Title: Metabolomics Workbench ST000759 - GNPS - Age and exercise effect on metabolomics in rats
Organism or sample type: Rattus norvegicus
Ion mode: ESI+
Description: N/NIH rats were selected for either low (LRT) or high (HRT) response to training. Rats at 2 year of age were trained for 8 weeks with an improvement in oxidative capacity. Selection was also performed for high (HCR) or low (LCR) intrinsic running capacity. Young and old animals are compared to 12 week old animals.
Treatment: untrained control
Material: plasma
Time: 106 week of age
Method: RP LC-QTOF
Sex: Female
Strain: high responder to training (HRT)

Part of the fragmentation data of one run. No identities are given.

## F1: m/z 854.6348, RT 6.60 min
HIGH (> 20 %)	796.5796, 854.6276
MID (5–20 %)	184.0727

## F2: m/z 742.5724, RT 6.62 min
HIGH (> 20 %)	184.0728, 742.5698
MID (5–20 %)	601.5183
LOW (≤ 5 %)	502.3297

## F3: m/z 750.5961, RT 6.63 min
HIGH (> 20 %)	609.5223, 750.5858
MID (5–20 %)	184.0728
LOW (≤ 5 %)	361.2719, 364.2604, 387.2875

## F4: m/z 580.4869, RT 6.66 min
HIGH (> 20 %)	545.4547, 563.4669, 580.4924
MID (5–20 %)	229.1584, 247.1710, 275.1615, 285.2426, 293.1746, 313.2736, 337.2744, 339.2885, 517.4586, 545.4274
LOW (≤ 5 %)	149.0957, 149.1345, 187.1501, 195.1028, 201.1613, 249.1919, 257.1504, 261.2163, 263.2277, 283.2263, 307.2256, 335.2600, 461.3963, 517.4890, 562.5069

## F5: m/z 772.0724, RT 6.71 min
HIGH (> 20 %)	184.0721, 760.5785, 761.5793, 772.0718
MID (5–20 %)	599.4992, 600.5027, 723.4930, 724.4960
LOW (≤ 5 %)	146.9816, 185.0761, 478.3148, 504.3308, 577.5181

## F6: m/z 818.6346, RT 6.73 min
HIGH (> 20 %)	760.5811
MID (5–20 %)	184.0725

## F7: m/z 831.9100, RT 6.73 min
HIGH (> 20 %)	184.0719, 810.5940, 811.5984, 812.5985
LOW (≤ 5 %)	185.0744, 773.5830

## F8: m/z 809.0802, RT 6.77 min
HIGH (> 20 %)	184.0720, 760.5800, 761.5807, 782.5617, 783.5672
MID (5–20 %)	625.5151, 749.5012, 788.6057, 809.0762
LOW (≤ 5 %)	124.9988, 185.0748, 599.4910, 603.5307, 626.5137, 673.5067, 674.5289, 723.4955, 724.4972, 750.5154, 786.5949, 787.6060, 789.6107, 797.5023, 798.5204

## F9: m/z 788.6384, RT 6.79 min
HIGH (> 20 %)	184.0733, 185.0765
MID (5–20 %)	186.0779, 786.0844
LOW (≤ 5 %)	125.0004

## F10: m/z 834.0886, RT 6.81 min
HIGH (> 20 %)	184.0725
MID (5–20 %)	650.5146, 774.5049, 810.5942, 811.6000, 832.5732
LOW (≤ 5 %)	124.9992, 651.5272, 831.9207, 834.0812

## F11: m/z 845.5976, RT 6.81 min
HIGH (> 20 %)	787.5983
MID (5–20 %)	184.0720, 786.5979
LOW (≤ 5 %)	758.5793

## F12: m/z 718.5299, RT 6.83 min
HIGH (> 20 %)	184.0725, 577.5151
LOW (≤ 5 %)	125.0022, 575.6989

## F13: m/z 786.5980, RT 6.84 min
HIGH (> 20 %)	184.0716, 786.5934
MID (5–20 %)	784.0886
LOW (≤ 5 %)	86.0972, 124.9993, 166.0617, 184.8575, 184.9629, 185.0631, 185.1672, 502.3263, 506.3572, 524.3685, 603.5297

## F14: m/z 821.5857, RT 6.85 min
HIGH (> 20 %)	184.0731, 810.5943
MID (5–20 %)	649.5197, 773.5026, 786.6014, 788.6151, 811.6080, 813.6146
LOW (≤ 5 %)	185.0775, 526.3227, 652.5286, 774.5108, 786.5750, 787.5821, 787.6034, 808.5633, 809.5883, 812.5878, 812.6202

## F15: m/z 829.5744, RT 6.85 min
HIGH (> 20 %)	829.5692
MID (5–20 %)	184.0708, 506.3631, 526.3234
LOW (≤ 5 %)	506.3518, 527.3373, 677.4543, 687.4343, 688.2516, 770.5263, 810.5786, 811.5897

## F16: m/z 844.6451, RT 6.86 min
HIGH (> 20 %)	786.5963, 844.6452
MID (5–20 %)	184.0727

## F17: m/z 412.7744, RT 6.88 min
HIGH (> 20 %)	319.1931, 412.7762
MID (5–20 %)	323.2253
LOW (≤ 5 %)	124.9995

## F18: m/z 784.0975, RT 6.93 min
HIGH (> 20 %)	184.0729
MID (5–20 %)	185.0774, 780.5515
LOW (≤ 5 %)	124.9998, 724.4877, 759.5760, 760.5567, 760.6061, 781.5455

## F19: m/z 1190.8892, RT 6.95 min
HIGH (> 20 %)	786.5901, 787.5974, 808.5734, 809.5792
MID (5–20 %)	184.0733
LOW (≤ 5 %)	625.5191, 749.4991, 750.5105, 810.5874

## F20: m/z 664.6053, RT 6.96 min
HIGH (> 20 %)	664.6032
MID (5–20 %)	283.1744, 629.5333
LOW (≤ 5 %)	89.0618, 133.0850, 177.1111, 239.1530, 377.2492, 465.3755, 496.2621, 646.5619, 646.6155, 647.4352, 647.5466

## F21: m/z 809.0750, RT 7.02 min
HIGH (> 20 %)	184.0730, 603.5320, 625.5131, 749.5031, 809.0792
MID (5–20 %)	146.9813, 626.5174, 750.5126, 786.5980, 787.6021, 788.6115

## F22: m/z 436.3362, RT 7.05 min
HIGH (> 20 %)	149.0224, 391.2831, 436.3371
MID (5–20 %)	167.0313, 261.1603, 279.1571, 419.3098
LOW (≤ 5 %)	71.0875, 113.1339, 275.1645, 349.2253, 354.3716, 419.2441

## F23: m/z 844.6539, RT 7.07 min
HIGH (> 20 %)	786.5964, 844.6430
MID (5–20 %)	184.0726

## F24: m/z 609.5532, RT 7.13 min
HIGH (> 20 %)	311.2582, 312.2613, 337.2732, 338.2762, 574.4877
MID (5–20 %)	592.4962
LOW (≤ 5 %)	314.2791, 339.2889, 500.4533

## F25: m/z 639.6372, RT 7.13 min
HIGH (> 20 %)	88.1138, 639.6366
MID (5–20 %)	264.2677, 534.5211, 552.5291
LOW (≤ 5 %)	252.2671, 516.5096, 566.2435, 566.3443, 622.3073, 622.4084, 637.5884

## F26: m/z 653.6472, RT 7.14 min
HIGH (> 20 %)	102.1295, 264.2682, 534.5206, 535.5273, 536.5302, 552.5311, 653.6509
MID (5–20 %)	252.2642, 265.2711, 266.2715, 553.5404, 554.5439
LOW (≤ 5 %)	60.0850, 100.1117, 101.1057, 271.2806, 282.2798, 308.2917, 339.2939, 504.5085, 506.5141, 516.4996, 516.5141, 518.5242, 534.4901

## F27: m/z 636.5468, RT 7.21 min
HIGH (> 20 %)	338.2768, 339.2796, 601.5081, 619.5173, 636.5454
MID (5–20 %)	337.2733
LOW (≤ 5 %)	148.1239, 161.1291, 175.1479, 244.2092, 246.2265, 262.2185, 263.2339, 264.2477, 265.2469, 309.2789, 319.2667, 335.2543, 336.2554, 340.2840, 340.2946, 341.2956, 369.3569, 600.4998, 618.5072, 618.5811, 619.5972

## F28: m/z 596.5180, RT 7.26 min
HIGH (> 20 %)	299.2570, 337.2731, 519.4756, 561.4834, 596.5211
MID (5–20 %)	311.2582, 325.2737, 339.2905, 547.4685, 579.4911
LOW (≤ 5 %)	263.2329, 277.1788, 297.2434, 463.4212

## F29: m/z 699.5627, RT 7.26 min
HIGH (> 20 %)	59.0634, 699.5565
MID (5–20 %)	579.5294, 601.5034
LOW (≤ 5 %)	383.3271

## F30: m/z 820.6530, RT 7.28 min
HIGH (> 20 %)	762.5964
MID (5–20 %)	184.0727
LOW (≤ 5 %)	807.6277

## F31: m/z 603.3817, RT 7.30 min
HIGH (> 20 %)	88.1132, 265.2787, 335.1864, 586.4327, 603.3770
MID (5–20 %)	89.1151, 223.0418, 279.1300, 416.2504

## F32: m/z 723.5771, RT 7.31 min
HIGH (> 20 %)	580.5366, 581.5408, 582.5422
LOW (≤ 5 %)	579.5332

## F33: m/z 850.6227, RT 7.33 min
HIGH (> 20 %)	850.6254
MID (5–20 %)	184.0726, 763.5995
LOW (≤ 5 %)	762.5916, 791.4898, 791.5463, 792.6292

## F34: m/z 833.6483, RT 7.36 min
HIGH (> 20 %)	833.6442
MID (5–20 %)	650.5795, 774.5721
LOW (≤ 5 %)	184.0714, 605.5527, 650.5164, 746.5726

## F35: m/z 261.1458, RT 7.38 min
HIGH (> 20 %)	98.9766, 99.9785, 101.0613, 141.0009, 141.0364, 159.0406, 160.0397, 201.0593
MID (5–20 %)	158.9934

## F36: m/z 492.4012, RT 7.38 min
HIGH (> 20 %)	102.1281, 363.1724, 475.2978, 492.4018
MID (5–20 %)	307.1053, 419.2235
LOW (≤ 5 %)	60.0851, 100.1150, 101.1118, 251.0468

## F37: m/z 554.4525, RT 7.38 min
HIGH (> 20 %)	369.3518, 554.4561
MID (5–20 %)	161.1309, 259.2376, 536.5336, 537.4207
LOW (≤ 5 %)	135.1157, 203.1781, 229.2003, 257.2261, 287.2720, 368.1793, 537.4407

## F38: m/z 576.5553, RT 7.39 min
HIGH (> 20 %)	195.1217, 576.5515
LOW (≤ 5 %)	89.0595, 133.0873, 151.0969, 177.1020, 177.1135, 321.2414, 363.3078, 377.3269, 391.3421, 531.4587, 559.3753, 559.4017

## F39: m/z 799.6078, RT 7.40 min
HIGH (> 20 %)	184.0731, 788.6157
MID (5–20 %)	751.5228
LOW (≤ 5 %)	124.9998, 391.2831, 392.2792, 627.5320, 781.6591, 789.6213

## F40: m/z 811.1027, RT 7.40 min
HIGH (> 20 %)	184.0730, 605.5477, 627.5272, 751.5203, 811.0958
MID (5–20 %)	146.9818, 628.5314, 752.5253, 788.6168
LOW (≤ 5 %)	789.6155

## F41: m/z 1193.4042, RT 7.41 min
HIGH (> 20 %)	788.6149, 810.5934, 1193.3956
MID (5–20 %)	811.5884, 812.6063
LOW (≤ 5 %)	184.0737, 627.5222, 751.4872, 762.5766, 762.5966, 763.6075, 784.5532, 785.5874, 786.5924, 786.6577, 787.5896, 789.6155, 790.6098, 808.5656, 808.5862, 811.6131, 812.6769, 813.5961, 813.6374, 833.6797, 836.5839, 1163.3311, 1189.5986

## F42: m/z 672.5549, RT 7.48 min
HIGH (> 20 %)	339.2914, 655.5274, 672.5500
MID (5–20 %)	299.2381, 353.3080, 373.2758, 637.5111, 637.5344
LOW (≤ 5 %)	74.0996, 121.0980, 135.1142, 173.1351, 199.1393, 201.1580, 215.1746, 299.2511, 352.3196, 355.2571, 387.2957, 573.4653, 637.4821, 670.8748

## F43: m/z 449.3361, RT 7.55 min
HIGH (> 20 %)	59.0633, 449.3353
MID (5–20 %)	419.3087
LOW (≤ 5 %)	350.3356, 410.3053, 419.8176

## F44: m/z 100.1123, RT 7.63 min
HIGH (> 20 %)	55.0575, 83.0872, 100.1141
LOW (≤ 5 %)	53.0408, 58.0680

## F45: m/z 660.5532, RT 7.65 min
HIGH (> 20 %)	339.2868, 625.5123, 643.5264, 660.5524
MID (5–20 %)	269.2258, 287.2360, 361.2714
LOW (≤ 5 %)	199.1469, 203.1790, 313.2754, 337.2746, 341.3061

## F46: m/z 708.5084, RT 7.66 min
HIGH (> 20 %)	663.4473, 708.5050
MID (5–20 %)	495.2657, 551.3220, 607.3905
LOW (≤ 5 %)	88.1131, 439.1926, 567.5636, 667.2217

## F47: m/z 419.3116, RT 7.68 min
HIGH (> 20 %)	149.0214, 410.3060, 419.3155
MID (5–20 %)	85.1024, 88.1188, 162.9464, 389.7809
LOW (≤ 5 %)	57.0715, 71.0888, 127.1465, 167.0282, 167.0409, 293.1786

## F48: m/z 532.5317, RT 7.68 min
HIGH (> 20 %)	143.0168, 151.0964, 329.2155, 515.4107, 532.5276
MID (5–20 %)	133.0849, 333.3007, 403.2292
LOW (≤ 5 %)	55.0210, 89.0053, 89.0613, 115.0189, 161.0260, 319.2874, 347.2199

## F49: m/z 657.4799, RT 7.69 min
HIGH (> 20 %)	657.4803
MID (5–20 %)	592.3665, 622.4177
LOW (≤ 5 %)	309.0392, 309.0542, 310.0425, 310.0661, 352.1279, 580.3390, 592.3440, 610.3861

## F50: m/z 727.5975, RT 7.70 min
HIGH (> 20 %)	727.5898
MID (5–20 %)	59.0630, 607.4727, 686.4481
LOW (≤ 5 %)	336.2451, 337.1023, 537.4809, 667.4977, 684.5120

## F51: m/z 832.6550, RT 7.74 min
HIGH (> 20 %)	832.6531
MID (5–20 %)	649.5127, 652.6227, 670.6324, 773.5055, 774.6351
LOW (≤ 5 %)	184.0720, 282.2794, 517.8480, 612.5989, 627.5247, 630.6186, 634.6128, 691.5966, 792.5521, 803.1155, 813.6642, 829.9276, 830.0085
